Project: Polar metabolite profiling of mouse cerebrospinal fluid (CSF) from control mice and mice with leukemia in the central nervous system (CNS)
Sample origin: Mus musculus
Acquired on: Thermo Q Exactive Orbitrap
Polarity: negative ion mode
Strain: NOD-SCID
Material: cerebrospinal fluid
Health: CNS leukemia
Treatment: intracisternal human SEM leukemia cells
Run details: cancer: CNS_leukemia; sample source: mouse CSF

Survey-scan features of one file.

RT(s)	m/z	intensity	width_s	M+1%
523	306.986	1.1e7	3	14
523	145.006	6.2e6	11	-
524	289.037	6.7e6	7	12
525	235.046	6.1e7	8	9
525	145.008	3.1e7	10	-
525	407.065	1.8e7	6	11
525	379.070	1.3e7	8	9
525	317.033	7.4e6	6	15
525	144.967	6.7e6	10	-
527	145.014	3.9e9	16	6
527	115.004	9.4e7	14	5
527	180.991	7.9e7	13	6
527	285.025	1.9e7	16	10
527	362.042	1.4e7	10	-
527	71.014	1.2e7	19	-
528	291.036	6.2e7	12	12
528	363.038	5.1e7	11	15
528	435.059	9.1e6	8	22
528	144.968	8.5e6	11	-
530	142.999	1.3e7	19	-
530	390.037	1.2e7	8	-
530	152.996	7.1e6	29	-
531	391.033	5.0e7	8	12
531	383.047	3.5e7	8	15
531	191.020	1.3e8	13	6
531	129.019	9.7e7	14	6
531	337.042	5.2e7	11	12
531	145.009	2.3e7	8	-
533	305.052	4.3e7	13	-
533	231.051	2.4e7	10	13
533	379.033	1.1e7	6	12
533	308.099	9.2e6	12	-
533	325.042	7.4e6	8	13
534	183.007	1.2e7	35	-
534	307.031	6.9e6	8	11
534	351.038	6.2e6	8	15
536	365.054	6.3e7	10	12
536	161.009	6.3e7	19	6
536	96.970	4.7e7	13	2
536	87.009	3.6e7	13	-
536	364.057	1.5e7	8	-
537	336.063	1.1e7	19	-
537	234.062	8.0e6	10	8
537	237.062	6.1e6	21	12
538	215.033	1.4e8	30	6
538	309.064	3.9e7	20	-
538	179.020	1.2e7	17	-
538	231.062	9.7e6	10	12
538	334.076	6.6e6	20	15
539	306.985	1.0e7	3	12
539	394.966	1.3e8	3	15
539	311.062	1.7e7	12	-
541	165.040	9.9e8	11	6
541	195.051	8.2e6	11	-
541	331.089	7.0e6	8	10
542	339.074	4.0e8	12	11
542	338.078	1.0e8	12	-
542	293.051	1.4e7	24	12
542	165.034	6.0e6	13	-
543	353.054	3.1e7	17	-
544	89.024	2.5e7	6	-
545	352.057	7.4e6	17	-
546	337.059	4.1e7	20	-
546	308.067	1.0e7	19	-
546	113.024	9.0e6	22	-
546	353.090	8.4e6	14	-
546	179.056	8.3e6	17	10
547	147.030	1.6e7	13	-
547	439.090	1.3e7	11	15
547	349.078	1.2e7	31	-
547	119.035	7.3e6	11	-
547	335.062	7.2e6	17	-
547	435.079	7.0e6	11	21
549	265.056	3.5e7	13	9
549	89.024	2.4e7	19	3
549	127.004	9.1e6	49	-
550	106.996	1.2e7	29	-
550	419.064	7.0e6	10	-
551	245.030	2.1e7	19	-
552	307.048	7.7e6	14	9
552	159.030	6.1e6	29	-
553	124.040	8.5e6	19	-
553	363.038	6.7e6	17	-
555	394.965	1.6e8	3	15
555	306.986	1.7e7	3	12
555	128.035	1.3e7	11	-
557	145.062	5.8e7	13	5
557	337.042	9.4e6	17	15
557	100.040	9.1e6	21	7
557	391.033	6.8e6	14	14
558	101.024	3.5e7	24	5
558	119.035	1.9e7	16	5
558	217.035	9.3e6	16	-
560	217.047	1.8e7	11	7
561	124.007	2.2e7	10	2
561	106.996	1.4e7	13	-
561	98.967	6.4e6	6	-
563	367.052	4.8e7	16	13
565	100.040	1.1e7	11	-
565	375.038	9.4e6	12	14
566	175.025	3.6e8	13	7
566	128.035	2.2e7	27	-
568	409.099	1.2e7	45	16
568	124.040	6.8e6	8	-
571	379.089	1.7e7	24	17
571	261.073	7.7e6	12	8
573	100.040	8.9e6	16	-
573	115.004	8.8e6	18	-
574	394.965	3.1e8	3	16
574	306.985	3.2e7	3	13
574	257.981	9.9e6	3	12
574	98.967	6.7e6	40	-
576	291.036	8.3e6	12	11
579	247.046	1.8e7	20	-
581	209.030	1.1e7	21	6
581	409.044	9.8e6	12	12
581	383.047	7.9e6	16	11
584	147.030	3.3e7	54	-
584	106.996	1.5e7	21	-
584	111.009	6.5e6	35	-
585	203.020	1.4e7	16	9
590	128.035	1.8e7	26	-
590	123.999	7.9e6	67	-
592	106.996	1.5e7	11	-
592	94.981	1.2e7	62	-
592	174.041	8.9e6	11	6
592	100.040	8.1e6	8	-
595	75.009	4.0e7	6	-
600	391.033	2.6e7	11	14
600	277.056	1.5e7	36	13
600	123.999	6.8e6	8	-
600	390.037	6.6e6	12	-
601	75.009	1.0e8	8	2
604	394.966	1.3e8	3	17
604	435.078	2.5e7	14	18
604	306.986	1.2e7	3	13
606	277.943	2.4e7	20	7
606	319.031	7.5e6	14	13
608	394.965	5.1e7	3	15
608	123.999	7.4e6	40	-
609	274.057	1.2e7	17	13
609	275.041	3.1e7	24	12
609	199.025	1.5e7	18	-
612	164.056	5.8e7	18	5
614	89.024	2.2e7	14	3
614	106.996	1.4e7	19	-
614	94.981	1.2e7	25	-
616	117.019	1.2e7	22	-
616	85.029	7.5e6	8	-
617	218.031	5.9e6	32	8
622	409.044	8.0e7	11	14
622	209.030	7.6e7	17	6
622	401.058	5.1e7	12	13
622	427.054	4.9e7	11	15
622	419.068	3.7e7	11	14
622	391.033	3.7e7	11	14
622	383.047	3.2e7	13	12
622	99.009	2.6e7	11	-
622	408.047	2.0e7	11	-
622	106.996	1.2e7	11	-
622	426.058	1.1e7	11	-
622	85.029	1.1e7	6	-
622	390.037	8.6e6	13	-
624	191.020	2.3e8	24	7
624	128.035	1.8e7	16	-
625	147.030	2.1e8	13	-
625	163.025	1.1e8	6	-
625	87.009	4.7e7	22	3
625	100.040	1.6e7	13	-
625	127.004	1.4e7	13	-
627	83.014	6.0e6	24	-
628	129.019	2.8e8	24	6
628	111.009	4.7e7	24	-
628	99.009	3.0e7	6	-
628	148.033	1.2e7	22	-
630	163.025	1.9e8	11	6
630	425.038	5.2e7	15	14
630	101.024	3.5e7	27	-
630	128.035	2.1e7	6	-
630	127.004	1.7e7	6	-
630	424.042	1.3e7	15	-
630	116.035	8.6e6	21	-
630	417.053	8.4e6	14	12
631	207.015	1.9e8	14	7
633	415.037	3.7e7	12	14
633	423.023	1.0e8	11	13
633	407.028	6.2e7	14	13
633	99.009	2.9e7	8	5
633	422.027	2.5e7	11	-
633	100.040	2.0e7	16	4
633	245.971	1.7e7	11	9
633	406.032	1.5e7	14	-
633	399.042	1.0e7	13	-
635	75.009	8.0e7	11	-
639	75.009	3.7e7	5	-
641	377.017	2.3e7	10	11
641	395.028	2.2e7	10	13
641	106.996	1.5e7	11	-
641	103.004	6.4e6	11	-
643	105.019	3.0e8	8	-
646	100.040	1.1e7	6	-
646	355.016	9.0e6	15	12
647	105.019	3.7e8	8	3
647	362.006	7.4e7	14	-
647	177.004	5.5e7	18	6
647	133.014	2.7e7	6	-
649	363.002	3.0e8	14	12
649	349.022	1.0e7	18	13
651	96.970	1.8e7	13	-
651	99.009	1.3e7	19	-
651	319.012	6.9e6	11	12
652	170.994	2.5e7	13	9
652	192.051	1.4e7	11	6
652	422.039	8.6e6	10	11
652	127.004	7.8e6	6	-
654	179.056	2.2e7	14	8
655	123.999	8.4e6	32	8
657	394.965	2.2e8	3	15
657	153.997	9.3e7	70	-
657	306.985	2.3e7	3	12
657	145.014	2.0e7	19	-
657	257.981	9.1e6	3	14
657	217.035	7.9e6	18	7
657	321.027	7.0e6	3	9
659	393.012	1.5e8	8	13
659	392.016	3.7e7	8	-
660	75.009	2.1e7	24	-
662	128.035	1.3e7	13	-
662	379.033	1.1e7	33	-
662	311.062	9.9e6	15	-
663	135.024	8.1e6	8	-
666	207.015	3.2e8	21	7
668	135.030	1.3e9	22	5
670	423.023	5.0e8	29	13
670	422.027	1.2e8	28	-
670	415.037	1.7e7	22	-
670	273.025	1.3e7	18	12
670	117.019	6.3e6	16	-
671	88.988	8.2e6	6	-
671	135.034	7.2e6	25	-
673	89.024	9.6e6	38	-
674	394.965	1.9e7	4	15
674	129.019	2.7e7	27	-
676	128.035	1.2e7	30	-
678	135.025	6.2e6	13	-
679	123.999	8.4e6	10	-
682	394.966	9.3e7	5	16
682	306.985	8.8e6	5	14
682	88.988	9.5e6	6	-
684	145.014	1.4e7	26	-
684	351.038	6.1e6	37	11
687	153.997	8.6e7	21	-
687	106.996	1.8e7	13	-
690	394.966	6.2e7	5	17
694	335.007	9.2e7	11	10
694	334.010	2.4e7	11	-
694	246.990	2.1e7	8	7
694	136.033	1.6e7	13	-
694	123.999	9.3e6	8	-
695	118.999	1.2e8	14	3
697	106.996	2.0e7	11	-
702	153.997	9.6e7	13	-
702	96.970	7.2e6	39	-
703	425.039	4.6e7	8	14
703	424.042	1.1e7	8	-
703	337.022	9.7e6	6	7
705	394.965	2.7e8	3	15
705	306.985	2.6e7	3	12
705	147.030	2.2e7	13	-
705	257.981	1.7e7	3	-
705	145.014	1.4e7	61	-
706	165.040	1.7e8	13	5
706	209.030	1.1e8	13	7
706	427.054	6.0e7	5	14
706	88.988	5.0e7	5	-
706	426.058	1.6e7	5	-
708	279.036	6.8e6	9	9
711	304.996	1.3e7	13	10
711	307.012	9.3e7	10	10
711	306.015	2.4e7	10	-
713	88.988	3.7e8	8	2
714	220.940	9.6e7	13	3
714	148.955	2.1e7	13	-
716	298.917	4.3e7	11	-
718	88.988	3.5e8	8	-
719	394.966	2.0e7	3	16
722	88.988	2.1e8	6	-
724	394.965	3.2e7	3	-
724	128.035	1.0e7	5	-
726	153.997	9.5e7	21	-
727	235.010	3.4e7	11	9
727	138.971	2.9e7	11	2
727	232.046	1.2e7	14	10
729	96.960	3.7e7	8	-
729	194.928	2.2e7	11	-
729	111.009	9.9e6	8	-
730	88.988	8.2e7	11	-
734	191.020	1.2e8	16	6
734	111.009	1.2e7	6	5
734	128.035	1.1e7	23	-
735	129.019	2.6e7	89	-
735	173.009	2.0e7	13	7
738	153.997	1.1e8	13	-
738	105.019	3.8e7	23	-
743	394.966	3.1e7	5	-
743	207.015	8.6e6	16	7
747	248.041	2.6e7	12	9
747	204.051	9.3e6	13	7
750	147.030	1.3e7	13	-
753	394.966	7.7e7	3	18
753	306.986	6.8e6	3	12
755	123.999	1.3e7	53	-
756	197.987	1.6e8	106	8
756	116.983	5.9e6	8	-
758	155.000	8.8e6	106	-
761	153.997	1.3e8	16	-
761	106.996	2.7e7	69	7
762	307.031	3.2e7	13	12
763	147.030	1.3e7	15	-
764	145.014	9.1e6	6	-
769	94.981	1.2e7	135	-
774	337.042	1.9e7	12	13
776	394.965	4.4e8	3	17
776	153.997	9.2e7	29	-
776	306.985	5.2e7	3	12
776	257.981	2.4e7	3	-
776	145.014	1.4e7	34	-
776	259.984	7.0e6	4	-
776	169.992	6.9e6	6	-
776	364.991	6.5e6	3	17
779	105.019	3.8e7	8	-
779	128.035	1.1e7	70	-
780	116.983	6.6e7	21	3
780	147.030	1.4e7	71	-
782	89.024	5.9e6	24	-
793	307.031	1.4e7	18	11
796	277.020	7.9e6	11	10
798	105.019	3.4e7	21	-
800	189.004	9.2e6	31	-
806	337.042	1.7e7	19	12
806	347.026	1.3e7	15	13
818	394.966	3.5e7	3	16
818	145.014	1.1e7	71	-
823	105.019	3.5e7	6	-
829	373.042	1.3e7	15	16
836	394.966	4.3e7	4	16
836	106.996	6.7e6	52	-
849	105.019	2.9e7	6	-
852	394.966	4.5e7	3	16
857	394.966	9.4e7	3	15
857	135.030	5.4e7	52	-
857	105.019	3.0e7	10	-
857	306.986	1.0e7	3	12
857	128.035	7.5e6	31	-
865	105.019	2.9e7	26	-
871	394.966	2.5e7	5	14
875	94.981	1.4e7	112	-
884	147.030	6.3e6	8	-
886	145.014	6.2e6	11	-
899	153.997	2.8e7	26	-
899	105.019	2.7e7	10	-
904	135.030	4.2e7	16	-
905	147.030	6.4e6	23	-
907	394.966	2.0e8	3	17
907	306.985	1.9e7	3	13
907	257.982	9.5e6	3	13
912	394.966	3.8e7	3	15
918	135.030	4.4e7	39	-
918	105.019	2.9e7	18	-
918	145.014	6.6e6	58	-
918	128.035	6.4e6	15	-
933	394.965	1.2e8	3	17
933	153.997	3.0e7	15	-
933	257.981	1.2e7	3	-
933	306.985	7.7e6	3	12
935	410.960	7.4e6	18	15
952	135.030	3.9e7	8	-
956	105.019	2.7e7	15	-
956	153.997	2.5e7	8	-
966	135.030	3.5e7	15	-
972	394.966	2.1e8	3	18
972	306.985	2.5e7	3	13
972	257.981	9.7e6	3	13
979	105.019	2.3e7	13	-
982	394.966	3.5e7	3	15
985	135.030	3.5e7	45	-
988	394.966	4.0e7	3	17
1001	105.019	2.3e7	11	-
1003	394.965	4.6e7	4	15
1003	153.997	2.6e7	49	-
1009	394.966	2.8e7	4	15
1009	105.019	2.2e7	8	-
1009	145.014	8.3e6	42	-
1014	105.019	2.2e7	6	-
1016	394.965	2.5e8	3	16
1016	153.997	5.2e7	11	-
1016	362.993	4.3e7	3	15
1016	426.937	3.8e7	3	16
1016	275.013	3.1e7	3	13
1016	306.985	2.9e7	3	12
